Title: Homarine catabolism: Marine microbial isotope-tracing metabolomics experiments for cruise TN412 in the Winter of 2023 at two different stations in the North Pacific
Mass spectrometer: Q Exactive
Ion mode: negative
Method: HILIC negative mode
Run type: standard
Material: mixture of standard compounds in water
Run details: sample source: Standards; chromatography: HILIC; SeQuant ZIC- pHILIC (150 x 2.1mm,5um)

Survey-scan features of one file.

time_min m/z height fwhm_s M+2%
24.04 80.013 3.9e4 21 -
24.04 176.057 3.4e4 8 -
24.06 119.035 4.2e4 24 -
24.06 172.051 4.1e4 25 -
24.06 82.960 3.3e4 10 -
24.06 245.924 2.9e4 6 -
24.07 72.008 1.5e5 25 -
24.07 112.984 5.2e4 36 -
24.07 199.170 3.9e4 10 -
24.07 113.023 2.9e4 7 -
24.09 304.921 7.3e4 29 -
24.09 228.932 5.5e4 17 -
24.09 118.008 3.4e4 11 -
24.09 134.984 3.3e4 11 -
24.09 124.169 3.1e4 6 -
24.09 93.000 3.0e4 7 -
24.10 280.906 4.7e4 14 -
24.10 151.039 3.7e4 17 -
24.12 212.132 4.3e4 32 -
24.13 249.922 5.7e4 18 -
24.15 61.017 1.2e5 8 -
24.15 268.919 5.5e4 31 -
24.15 228.089 4.1e4 14 -
24.16 102.988 5.7e4 67 -
24.16 119.060 2.8e4 9 -
24.16 214.934 2.7e4 8 -
24.18 188.939 5.3e4 15 -
24.18 107.037 4.7e4 17 -
24.18 249.423 4.4e4 8 -
24.18 153.041 3.2e4 6 -
24.19 102.018 1.1e5 19 -
24.19 171.138 9.1e4 27 -
24.19 99.008 6.8e4 40 -
24.19 220.084 5.1e4 11 -
24.19 115.003 4.6e4 18 -
24.19 192.077 4.6e4 12 -
24.21 312.902 6.7e4 32 -
24.21 277.918 6.4e4 42 -
24.21 126.038 3.8e4 13 -
24.22 61.998 1.1e5 62 -
24.22 322.918 5.2e4 33 -
24.22 218.068 5.1e4 15 -
24.22 169.061 4.9e4 15 -
24.22 140.034 4.5e4 7 -
24.22 61.988 4.1e4 8 -
24.22 96.032 4.1e4 10 -
24.22 134.985 3.0e4 7 -
24.24 195.052 5.6e4 27 -
24.24 103.039 5.0e4 65 -
24.24 130.014 4.9e4 11 -
24.24 93.045 4.0e4 18 -
24.24 199.062 3.9e4 19 -
24.24 117.030 3.8e4 12 -
24.24 211.278 3.2e4 7 -
24.25 164.082 4.2e4 6 -
24.25 301.904 4.1e4 10 -
24.25 119.035 3.8e4 11 -
24.27 257.921 7.2e4 50 -
24.29 61.036 7.0e4 27 -
24.29 133.059 5.2e4 30 -
24.29 121.003 4.9e4 23 -
24.29 124.120 3.9e4 18 -
24.29 117.928 3.8e4 16 -
24.29 137.940 3.7e4 6 -
24.30 126.019 9.6e4 23 -
24.30 112.003 9.5e4 10 -
24.30 190.073 7.1e4 21 -
24.30 61.004 7.1e4 17 -
24.30 94.040 7.0e4 33 -
24.30 90.018 5.7e4 13 -
24.30 168.077 5.0e4 37 -
24.30 144.029 4.9e4 14 -
24.30 142.040 4.7e4 8 -
24.30 124.167 4.2e4 7 -
24.30 83.000 4.2e4 17 -
24.30 191.093 3.5e4 14 -
24.32 85.028 1.1e5 75 -
24.32 160.062 6.7e4 14 -
24.32 207.052 5.3e4 12 -
24.32 173.083 4.8e4 17 -
24.32 310.904 4.8e4 22 -
24.32 139.062 4.5e4 7 -
24.32 75.019 4.4e4 6 -
24.32 112.014 3.9e4 19 -
24.32 184.072 3.5e4 7 -
24.33 163.050 5.8e4 28 -
24.33 147.055 5.3e4 13 -
24.33 278.917 4.0e4 11 -
24.33 61.988 3.7e4 16 -
24.35 184.007 1.2e5 58 -
24.35 110.037 4.3e4 6 -
24.35 77.013 3.8e4 10 -
24.35 226.949 3.3e4 22 -
24.36 103.003 5.8e4 26 -
24.36 166.025 5.0e4 27 -
24.36 192.972 4.4e4 8 -
24.36 143.035 4.2e4 7 -
24.36 84.021 2.9e4 7 -
24.38 264.922 6.0e4 10 -
24.38 122.071 4.3e4 12 -
24.38 143.070 3.9e4 12 -
24.39 92.049 1.6e5 104 -
24.41 249.921 4.9e4 11 -
24.41 106.016 4.8e4 23 -
24.41 109.014 4.7e4 21 -
24.41 233.068 3.7e4 7 -
24.41 116.079 3.2e4 8 -
24.42 115.039 1.7e5 82 -
24.44 144.029 5.1e4 13 -
24.46 125.071 4.8e4 23 -
24.46 109.941 3.7e4 8 -
24.46 255.923 3.5e4 10 -
24.47 61.017 9.6e4 20 -
24.47 61.027 7.4e4 12 -
24.47 83.032 4.3e4 11 -
24.49 164.057 3.6e4 10 -
24.50 198.052 3.3e4 6 -
24.50 239.949 3.1e4 7 -
24.52 161.083 4.4e4 9 -
24.52 75.019 4.1e4 7 -
24.52 93.019 3.9e4 18 -
24.53 135.019 1.6e5 28 -
24.53 141.001 1.1e5 93 -
24.53 96.032 4.4e4 18 -
24.53 157.061 4.2e4 17 -
24.53 84.021 3.8e4 8 -
24.55 129.055 7.1e4 70 -
24.55 102.988 4.2e4 6 -
24.55 151.025 4.1e4 18 -
24.56 61.027 6.4e4 12 -
24.58 165.041 1.2e5 30 -
24.58 192.077 6.6e4 21 -
24.58 165.077 6.2e4 33 -
24.58 117.045 5.4e4 33 -
24.58 157.011 5.0e4 32 -
24.58 124.003 4.2e4 6 -
24.58 113.023 3.8e4 6 -
24.59 96.019 1.1e5 28 -
24.59 172.051 6.2e4 9 -
24.59 88.039 5.9e4 39 -
24.59 93.020 5.3e4 16 -
24.59 212.132 5.2e4 28 -
24.59 119.035 4.3e4 8 -
24.59 226.947 4.1e4 12 -
24.63 118.013 3.1e4 7 -
24.63 117.055 2.9e4 7 -
24.64 100.039 1.7e5 50 -
24.64 322.919 6.6e4 5 -
24.64 199.170 6.2e4 17 -
24.64 114.030 5.1e4 28 -
24.64 106.016 4.5e4 12 -
24.64 143.071 4.1e4 8 -
24.64 147.056 3.8e4 10 -
24.64 188.046 3.7e4 7 -
24.64 283.630 3.5e4 6 -
24.64 195.088 3.3e4 9 -
24.66 210.059 1.5e5 78 -
24.66 158.035 8.6e4 12 -
24.66 119.060 6.3e4 24 -
24.66 151.014 5.0e4 8 -
24.66 96.044 4.5e4 35 -
24.66 165.066 4.3e4 12 -
24.66 204.088 3.7e4 8 -
24.66 143.035 3.5e4 6 -
24.67 138.038 4.5e4 20 -
24.67 169.098 4.0e4 5 -
24.67 109.023 3.3e4 5 -
24.67 117.091 3.2e4 12 -
24.69 230.068 3.9e4 6 -
24.69 203.093 3.6e4 21 -
24.70 188.939 9.5e4 17 -
24.70 83.032 3.6e4 5 -
24.72 312.902 1.0e5 18 -
24.72 206.068 4.5e4 23 -
24.72 171.040 4.3e4 18 -
24.72 184.072 4.0e4 18 -
24.72 294.904 3.9e4 10 -
24.73 214.081 1.6e5 36 -
24.73 321.901 7.3e4 16 -
24.73 352.895 4.3e4 5 -
24.73 157.061 4.3e4 11 -
24.73 222.915 4.3e4 18 -
24.75 89.013 1.7e5 35 -
24.75 228.932 1.1e5 17 -
24.75 172.051 6.4e4 13 -
24.75 121.003 6.0e4 20 -
24.75 116.958 5.7e4 27 -
24.75 77.013 5.3e4 13 -
24.75 228.089 5.3e4 8 -
24.75 220.084 5.2e4 11 -
24.75 148.014 5.0e4 13 -
24.75 102.988 4.5e4 14 -
24.75 345.888 4.5e4 6 -
24.75 119.035 4.2e4 14 -
24.75 161.035 3.9e4 8 -
24.76 166.025 6.7e4 18 -
24.76 108.027 6.5e4 16 -
24.76 195.052 6.3e4 12 -
24.76 192.077 6.1e4 14 -
24.76 212.017 5.9e4 57 -
24.76 198.052 5.1e4 5 -
24.76 96.987 5.1e4 14 -
24.76 173.083 4.9e4 12 -
24.78 259.920 8.5e4 8 -
24.78 80.916 7.5e4 29 -
24.78 292.906 6.5e4 12 -
24.78 184.967 5.9e4 9 -
24.78 148.112 4.5e4 18 -
24.78 152.034 4.2e4 20 -
24.78 239.949 4.1e4 7 -
24.79 101.034 1.6e5 47 -
24.79 127.014 1.3e5 48 -
24.79 112.014 6.7e4 26 -
24.79 147.019 6.5e4 8 -
24.79 95.060 5.9e4 21 -
24.79 378.874 5.7e4 7 -
24.79 80.024 5.0e4 7 -
24.79 200.057 4.8e4 16 -
24.79 64.005 4.2e4 7 -
24.81 128.034 1.4e5 48 -
24.81 71.013 1.3e5 61 -
24.81 154.025 1.0e5 9 -
24.81 181.072 8.1e4 47 -
24.81 124.039 8.0e4 22 -
24.81 93.045 7.0e4 35 -
24.81 128.046 6.7e4 14 -
24.81 142.040 6.2e4 32 -
24.81 107.037 6.1e4 26 -
24.81 61.027 6.0e4 14 -
24.81 159.040 5.7e4 7 -
24.81 153.041 5.5e4 20 -
24.82 418.867 8.3e4 8 -
24.82 117.020 7.8e4 19 -
24.82 199.062 5.1e4 27 -
24.82 132.029 4.8e4 12 -
24.82 96.032 4.7e4 14 -
24.82 104.034 3.2e4 7 -
24.84 79.029 1.5e5 45 -
24.84 301.905 7.3e4 17 -
24.84 209.068 6.6e4 16 -
24.84 192.041 6.2e4 18 -
24.84 207.088 6.2e4 43 -
24.84 196.072 6.0e4 28 -
24.84 93.028 6.0e4 32 -
24.84 120.027 4.7e4 9 -
24.84 204.089 3.7e4 10 -
24.85 112.003 1.4e5 26 -
24.85 138.019 1.2e5 83 -
24.85 304.921 7.5e4 23 -
24.85 232.084 6.3e4 27 -
24.85 146.024 5.1e4 5 -
24.85 103.039 4.7e4 16 -
24.87 116.034 1.2e5 46 -
24.87 140.034 5.3e4 26 -
24.87 151.014 5.2e4 9 -
24.87 143.070 4.2e4 11 -
24.89 157.011 5.2e4 6 -
24.90 87.019 1.4e5 50 -
24.90 268.919 6.6e4 15 -
24.90 112.984 6.4e4 39 -
24.90 144.029 5.8e4 11 -
24.90 142.025 5.5e4 5 -
24.90 106.016 5.2e4 7 -
24.90 370.893 5.1e4 7 -
24.90 109.014 5.0e4 16 -
24.90 112.027 5.0e4 8 -
24.92 89.023 1.0e5 81 -
24.92 78.918 7.0e4 17 -
24.92 219.088 6.2e4 24 -
24.92 186.078 5.2e4 8 -
24.92 283.264 3.7e4 11 -
24.93 96.959 2.7e4 4 -
